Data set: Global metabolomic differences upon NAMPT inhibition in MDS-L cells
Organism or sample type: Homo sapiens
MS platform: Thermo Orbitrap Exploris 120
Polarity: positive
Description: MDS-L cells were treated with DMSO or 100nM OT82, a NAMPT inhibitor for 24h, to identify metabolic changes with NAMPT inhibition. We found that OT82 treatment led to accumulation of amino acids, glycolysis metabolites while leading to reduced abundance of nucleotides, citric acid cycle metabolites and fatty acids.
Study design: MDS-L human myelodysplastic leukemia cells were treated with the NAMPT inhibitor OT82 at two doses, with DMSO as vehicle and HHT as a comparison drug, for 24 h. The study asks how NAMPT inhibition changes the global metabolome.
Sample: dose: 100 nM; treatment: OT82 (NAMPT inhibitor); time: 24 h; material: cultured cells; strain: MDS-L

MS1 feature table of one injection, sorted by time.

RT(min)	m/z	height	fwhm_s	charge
2.26	416.374	3.1e4	2	-
2.26	751.547	3.1e4	4	-
2.26	680.481	2.6e4	3	-
2.26	795.574	2.5e4	6	-
2.26	209.154	1.1e5	2	-
2.26	149.060	5.5e4	1	-
2.26	429.138	4.6e4	1	-
2.26	323.123	3.1e4	2	-
2.27	101.071	9.6e4	2	-
2.27	110.071	7.2e4	2	-
2.27	199.169	6.6e4	2	-
2.27	95.061	4.9e4	3	-
2.27	111.117	4.5e4	2	-
2.27	250.178	3.3e4	7	-
2.27	182.009	1.0e5	2	-
2.27	99.014	8.7e4	2	-
2.27	163.098	8.3e4	4	-
2.27	179.093	7.3e4	4	-
2.27	685.436	5.5e4	6	1
2.27	153.113	5.2e4	4	-
2.27	480.244	3.9e4	2	-
2.27	227.162	3.4e4	1	-
2.27	244.227	3.3e4	1	-
2.27	457.259	2.8e4	1	-
2.27	468.390	2.7e4	4	-
2.28	502.317	2.1e5	2	1
2.28	327.214	1.2e5	7	-
2.28	570.238	7.0e4	2	1
2.28	176.106	3.5e4	2	-
2.28	112.520	3.2e4	2	-
2.28	416.256	3.1e4	1	-
2.28	161.082	2.6e4	2	-
2.28	385.293	2.6e4	5	-
2.28	284.331	1.5e5	6	-
2.28	473.345	3.0e4	4	-
2.29	444.275	9.9e4	2	1
2.29	340.285	2.7e4	2	-
2.29	316.248	2.6e4	3	-
2.29	342.337	1.7e5	4	1
2.29	344.280	5.2e4	2	-
2.29	70.065	2.8e4	2	-
2.29	114.103	2.7e4	2	-
2.29	99.055	3.8e5	2	-
2.29	444.251	2.1e5	1	1
2.29	321.204	1.6e5	3	1
2.29	358.368	1.6e5	3	1
2.29	421.175	7.9e4	2	-
2.29	548.291	3.4e4	1	-
2.30	99.014	7.1e4	2	-
2.30	350.290	4.6e4	6	-
2.30	263.128	4.2e4	2	-
2.30	115.075	3.4e4	1	-
2.30	602.448	2.6e4	3	-
2.30	251.128	1.3e5	1	1
2.30	450.204	9.2e4	2	-
2.30	558.422	5.3e4	1	-
2.30	333.204	4.6e4	3	-
2.30	113.096	3.0e4	1	-
2.31	455.160	1.5e5	2	1
2.31	708.512	1.2e5	4	1
2.31	433.178	8.4e4	2	1
2.31	423.157	4.5e4	2	-
2.31	519.351	3.5e4	2	-
2.31	421.199	3.4e4	3	-
2.31	342.300	6.6e4	2	-
2.31	514.395	6.2e4	2	1
2.31	408.362	5.4e4	2	-
2.31	178.068	3.6e4	2	-
2.31	297.243	2.7e4	2	-
2.32	414.228	2.9e5	2	1
2.32	470.369	7.7e4	1	-
2.32	319.224	6.5e4	2	-
2.32	475.324	5.0e4	1	-
2.32	440.243	4.1e4	2	-
2.32	470.290	3.6e4	1	-
2.32	435.157	2.7e4	2	-
2.32	419.183	3.9e5	2	1
2.32	397.201	9.9e4	1	-
2.32	271.227	3.3e4	2	-
2.33	368.352	2.3e5	3	-
2.33	426.343	5.7e4	2	-
2.33	431.298	5.6e4	2	-
2.33	209.154	1.3e5	2	-
2.33	309.326	1.2e5	3	1
2.33	387.272	1.2e5	2	-
2.33	358.296	1.1e5	2	1
2.33	382.316	6.2e4	1	-
2.34	343.246	1.5e5	1	-
2.34	391.165	4.6e4	1	-
2.34	684.203	4.4e4	13	-
2.34	473.818	3.4e4	2	-
2.34	586.474	2.5e4	4	-
2.34	299.219	1.4e5	2	-
2.34	384.229	9.4e4	1	-
2.34	153.113	7.7e4	2	-
2.34	322.295	7.0e4	1	-
2.34	241.177	6.9e4	2	-
2.34	74.060	5.1e4	2	-
2.34	267.172	1.8e5	2	-
2.34	312.230	8.5e4	2	-
2.34	235.169	7.8e4	2	-
2.34	289.154	6.8e4	2	-
2.34	128.904	6.2e4	26	-
2.34	219.195	5.9e4	2	-
2.34	580.515	4.9e4	5	-
2.34	338.290	4.7e4	2	-
2.34	339.172	4.4e4	1	-
2.34	774.567	4.0e4	1	-
2.34	277.237	3.1e4	1	-
2.34	760.823	2.5e4	3	-
2.35	115.123	3.7e4	3	-
2.35	131.035	3.1e4	2	-
2.35	108.068	8.1e4	2	-
2.35	125.071	5.9e4	2	-
2.36	111.020	4.6e5	7	-
2.36	428.373	1.0e5	4	-
2.36	99.014	7.6e4	4	-
2.36	159.969	6.5e4	3	-
2.36	90.216	6.2e4	4	-
2.36	90.008	6.0e4	6	-
2.36	135.003	3.4e4	5	-
2.36	134.095	3.3e4	5	-
2.36	703.216	3.3e4	1	-
2.36	822.524	3.1e4	11	-
2.36	135.907	2.9e4	6	-
2.36	430.389	2.9e5	4	1
2.36	91.055	1.5e5	2	-
2.36	330.264	1.3e5	2	-
2.36	268.300	1.1e5	3	-
2.36	440.869	8.3e4	12	-
2.36	134.097	6.5e4	4	-
2.36	765.724	6.1e4	2	-
2.36	790.536	5.3e4	5	-
2.36	200.201	4.5e4	4	-
2.36	371.327	4.3e4	5	-
2.36	68.993	4.0e4	3	-
2.36	794.569	3.9e4	2	-
2.36	338.342	3.6e4	6	-
2.37	365.135	3.1e5	2	1
2.37	707.169	1.6e5	4	1
2.37	440.421	1.5e5	2	-
2.37	198.185	9.8e4	2	-
2.37	585.471	8.2e4	9	1
2.37	167.154	5.0e4	6	-
2.37	722.512	5.2e4	5	-
2.37	99.012	4.2e4	3	-
2.37	393.310	3.7e4	3	-
2.37	305.157	3.4e4	3	-
2.38	644.832	3.5e4	2	-
2.38	702.214	7.5e4	3	-
2.38	704.518	5.6e4	2	-
2.38	709.167	5.6e4	4	-
2.38	784.575	3.1e4	4	-
2.38	383.205	8.4e4	1	-
2.38	468.102	7.7e4	8	-
2.38	660.489	7.3e4	1	-
2.38	459.356	6.4e4	2	-
2.38	850.555	5.3e4	13	-
2.38	710.168	4.2e4	3	-
2.39	444.309	3.3e5	2	-
2.39	616.463	8.6e4	2	1
2.39	493.314	6.6e4	1	-
2.39	306.264	5.9e4	2	-
2.39	221.154	5.7e4	1	-
2.39	508.857	4.0e4	9	-
2.39	360.538	3.7e4	2	-
2.39	79.029	1.1e5	87	-
2.39	730.245	5.5e4	4	-
2.39	243.942	4.0e4	16	-
2.39	361.222	4.0e4	3	-
2.39	182.154	3.6e4	1	-
2.40	405.261	1.2e5	1	-
2.40	572.437	9.7e4	1	1
2.40	469.099	6.5e4	7	-
2.40	384.310	6.1e4	1	-
2.40	577.393	5.0e4	2	-
2.40	428.337	4.5e4	2	-
2.40	159.969	3.8e4	5	-
2.40	558.857	3.6e4	13	-
2.40	549.417	2.8e4	2	2
2.40	793.545	2.7e4	2	-
2.40	361.235	1.2e5	2	1
2.40	67.042	1.1e5	11	-
2.40	405.168	7.7e4	1	-
2.40	428.244	3.7e4	2	-
2.40	356.280	3.0e4	1	-
2.41	467.102	3.0e5	7	-
2.41	528.411	1.2e5	2	1
2.41	533.367	7.1e4	2	1
2.41	445.121	6.1e4	2	-
2.41	551.894	2.9e4	4	-
2.41	484.385	1.2e5	2	-
2.41	489.340	1.0e5	1	1
2.41	527.403	2.6e4	3	-
2.41	152.995	2.6e4	4	-
2.41	512.416	2.5e4	2	-
2.41	402.409	2.5e4	2	-
2.42	279.159	2.4e5	2	1
2.42	149.023	1.1e5	1	-
2.42	414.264	4.9e4	1	-
2.42	70.065	3.7e4	3	-
2.42	74.060	3.3e4	3	-
2.42	301.141	3.0e4	2	-
2.42	830.568	2.6e4	35	-
2.42	445.314	1.4e5	2	1
2.42	708.512	5.0e4	7	1
2.42	524.852	4.3e4	1	-
2.42	468.390	3.8e4	1	-
2.42	685.204	2.9e4	5	-
2.42	205.086	2.6e4	2	-
2.43	99.055	5.0e5	1	-
2.43	83.061	4.1e5	2	-
2.43	87.092	2.5e5	2	-
2.43	128.118	1.7e5	2	-
2.43	440.358	8.9e4	2	1
2.43	97.076	7.5e4	2	-
2.43	95.061	6.4e4	2	-
2.43	112.087	6.3e4	2	-
2.43	110.071	6.3e4	2	-
2.43	82.053	3.0e4	6	-
2.43	401.287	1.7e5	2	1
2.43	111.092	1.0e5	2	-
2.43	396.332	6.7e4	2	1
2.43	291.229	4.0e4	1	-
2.43	502.839	3.6e4	1	-
2.43	424.363	3.5e4	2	-
2.43	357.262	1.8e5	2	1
2.43	258.243	7.2e4	4	-
2.43	523.267	3.7e4	2	1
2.43	482.813	2.8e4	1	-
2.44	313.235	2.0e5	2	1
2.44	336.311	1.1e5	2	1
2.44	380.337	6.3e4	2	-
2.44	384.266	4.2e4	1	-
2.44	352.306	4.1e4	2	-
2.44	480.826	4.0e4	2	2
2.44	478.348	3.4e4	1	-
2.44	308.280	2.7e4	2	-
2.44	335.279	2.7e4	1	-
2.44	460.800	2.6e4	2	-
2.44	291.253	2.5e4	1	-
2.44	349.235	8.8e4	4	1
2.44	461.290	4.5e4	1	-
2.44	483.304	3.3e4	1	-
2.44	529.881	3.2e4	4	2
2.45	269.209	6.5e4	2	-
2.45	458.813	5.3e4	2	-
2.45	456.335	3.9e4	2	-
2.45	482.311	3.0e4	1	-
2.45	530.348	2.9e4	3	-
2.45	443.241	5.5e4	5	1
2.45	459.236	5.0e4	2	-
2.46	83.061	1.6e5	2	-
2.46	436.799	6.2e4	1	2
2.46	439.277	5.1e4	1	2
2.46	614.448	2.7e4	2	-
2.46	592.327	1.3e5	1	1
2.46	371.183	1.2e5	2	1
2.46	394.259	6.2e4	2	-
2.46	569.251	4.2e4	1	-
2.46	575.377	3.4e4	1	-
2.47	99.055	2.0e5	1	-
2.47	570.422	3.2e4	2	-
2.47	414.786	2.8e4	2	-
2.47	531.351	5.0e4	2	1
2.47	417.264	4.5e4	2	2
2.47	394.329	3.6e4	2	-
2.47	507.868	3.5e4	3	-
2.47	722.512	4.3e4	10	1
2.47	526.395	3.2e4	1	-
2.48	487.324	6.2e4	1	-
2.48	718.532	2.8e4	2	-
2.48	678.479	4.1e4	2	1
2.49	443.298	5.2e4	2	-
2.49	399.272	4.6e4	2	-
2.49	400.379	3.6e4	5	1
2.49	639.409	3.5e4	2	-
2.49	441.189	2.8e4	3	-
2.49	462.367	2.7e4	2	-
2.49	579.275	8.7e4	2	1
2.49	487.340	5.1e4	1	-
2.49	355.245	3.9e4	2	-
2.49	674.505	3.8e4	2	-
2.49	679.461	2.6e4	2	-
2.50	99.055	3.5e5	1	-
2.50	83.061	2.5e5	1	-
2.50	602.351	1.9e5	2	1
2.50	123.079	1.1e5	2	-
2.50	111.092	6.3e4	2	-
2.50	176.106	3.0e4	6	-
2.50	630.479	6.4e4	1	1
2.50	590.427	5.0e4	2	1
2.50	634.453	4.3e4	2	1
2.50	635.435	3.2e4	2	-
2.50	384.347	2.7e4	2	-
2.51	461.273	8.4e4	8	-
2.51	546.400	5.4e4	2	1
2.51	595.382	3.5e4	2	1
2.51	586.453	8.3e4	2	1
2.51	591.408	6.5e4	1	1
2.51	551.356	5.3e4	2	1
2.51	692.835	5.2e4	17	-
2.51	726.561	3.6e4	14	-
2.52	507.329	8.3e4	2	1
2.52	547.382	6.0e4	2	1
2.52	502.374	3.7e4	2	-
2.52	722.555	3.4e4	7	-
2.52	659.477	3.1e4	1	-
2.52	530.348	3.1e5	2	1
2.52	507.272	3.0e5	1	1
2.52	463.303	1.0e5	2	1
2.52	542.427	7.4e4	2	1
2.52	523.246	6.4e4	1	1
2.52	578.348	6.2e4	2	1
2.52	510.277	2.5e4	2	-
2.52	419.277	1.0e5	2	1
2.52	503.356	7.6e4	2	1
2.52	442.353	5.5e4	2	-
2.52	458.348	3.4e4	2	-
2.52	485.855	3.3e4	4	-
2.52	486.379	3.1e4	2	-
2.52	769.558	3.0e4	38	-
2.53	363.251	3.9e5	2	1
2.53	460.270	2.9e5	11	-
2.53	498.400	8.0e4	2	1
2.53	375.251	6.8e4	2	1
2.53	386.327	6.3e4	2	1
2.53	398.327	4.8e4	2	1
2.53	531.860	2.8e4	2	-
2.54	459.329	9.0e4	2	1
2.54	454.374	5.7e4	2	1
2.54	906.826	4.3e4	10	-
2.54	453.168	5.3e4	6	1
2.54	509.847	3.4e4	2	2
2.54	466.317	3.3e4	2	-
2.55	87.092	3.6e5	2	-
2.55	128.118	2.9e5	3	-
2.55	140.082	1.8e5	3	-
2.55	123.079	1.7e5	2	-
2.55	126.103	1.7e5	3	-
2.55	111.092	1.4e5	1	-
2.55	415.303	1.3e5	2	1
2.55	97.076	1.2e5	2	-
2.55	110.071	1.2e5	2	-
2.55	163.098	1.2e5	2	-
2.55	98.071	1.2e5	3	-
2.55	112.087	9.8e4	3	-
2.55	113.107	9.2e4	2	-
2.55	153.113	8.4e4	2	-
2.55	95.061	7.4e4	2	-
2.55	110.522	7.3e4	9	-
2.55	122.071	5.6e4	5	-
2.55	108.068	5.0e4	2	-
2.55	179.093	4.8e4	2	-
2.55	155.129	4.7e4	2	-
2.55	167.129	4.3e4	6	-
2.55	125.090	3.9e4	3	-
2.55	149.082	3.8e4	4	-
2.55	125.107	3.6e4	3	-
2.55	151.098	3.3e4	4	-
2.55	169.145	3.3e4	4	-
2.55	421.794	3.3e4	4	-
2.55	438.379	3.1e4	2	-
2.55	410.348	3.1e4	2	-
2.55	176.106	3.0e4	2	-
2.55	114.074	2.9e4	6	-
2.55	154.134	2.8e4	4	-
2.55	96.056	2.7e4	4	-
2.55	148.087	2.7e4	4	-
2.55	485.113	3.8e5	2	1
2.55	371.277	1.3e5	2	1
2.55	534.275	8.8e4	2	1
2.55	511.199	6.5e4	1	-
2.55	394.353	5.1e4	2	1
2.55	463.131	4.1e4	1	-
2.55	138.103	3.5e4	3	-
2.55	548.314	3.5e4	2	-
2.55	214.217	3.2e4	2	-
2.55	366.321	2.8e4	2	-
2.55	490.312	2.7e4	2	-
2.56	501.087	3.4e4	2	-
2.56	327.251	2.2e5	2	1
2.56	350.327	1.1e5	2	1
2.56	107.061	4.9e4	4	-
2.56	822.483	3.5e4	5	-
2.56	487.834	3.2e4	2	2
2.56	468.298	3.1e4	2	2
2.56	305.269	2.7e4	2	-
2.56	838.839	8.7e4	12	-
2.56	465.821	4.7e4	2	2
2.56	760.823	3.6e4	13	-
2.56	361.177	3.0e4	1	-
2.56	463.343	2.6e4	2	2
2.57	441.330	2.6e4	2	-
2.57	283.224	6.2e4	2	-
2.57	446.285	3.8e4	2	2
2.57	399.214	2.6e4	3	-
2.58	443.807	5.5e4	2	2
2.58	424.272	3.8e4	2	2
2.58	737.503	3.3e4	4	1
